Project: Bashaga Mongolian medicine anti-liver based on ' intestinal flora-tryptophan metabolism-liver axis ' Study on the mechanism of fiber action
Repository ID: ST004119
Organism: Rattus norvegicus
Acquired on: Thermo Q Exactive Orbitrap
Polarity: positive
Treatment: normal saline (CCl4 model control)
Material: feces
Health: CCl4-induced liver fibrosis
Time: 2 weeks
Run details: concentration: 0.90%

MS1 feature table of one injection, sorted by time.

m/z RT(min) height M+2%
310.1497 1.53 3.5e5 -
170.0925 1.53 3.4e5 -
172.0970 1.53 3.3e5 -
379.0328 1.53 3.3e5 -
271.1292 1.53 3.2e5 -
272.1718 1.53 3.2e5 -
359.1561 1.53 3.2e5 -
429.2461 1.53 3.1e5 -
200.0921 1.53 3.1e5 -
253.1296 1.53 3.1e5 -
243.1343 1.53 2.9e5 -
287.1352 1.53 2.8e5 -
228.0982 1.53 2.8e5 -
135.0919 1.53 2.8e5 -
217.1187 1.53 2.7e5 -
113.0238 1.53 2.5e5 -
285.1560 1.53 2.4e5 -
129.0550 1.53 2.4e5 -
236.1759 1.53 2.2e5 -
559.0959 1.57 1.7e6 -
243.1705 1.57 1.6e6 -
154.0977 1.57 1.1e6 -
208.1546 1.57 1.1e6 -
527.1588 1.57 8.7e5 -
365.2397 1.57 8.7e5 -
148.1384 1.57 8.7e5 -
522.2033 1.57 8.6e5 -
216.2073 1.57 6.7e5 -
272.0654 1.57 6.5e5 -
146.1542 1.57 5.7e5 -
244.0930 1.57 5.4e5 -
290.1349 1.57 5.2e5 -
137.6101 1.57 5.1e5 -
174.1128 1.57 5.1e5 -
353.2076 1.57 5.0e5 -
383.0275 1.57 4.8e5 -
201.1236 1.57 4.5e5 -
229.1185 1.57 4.3e5 -
242.1025 1.57 4.0e5 -
204.1233 1.57 4.0e5 -
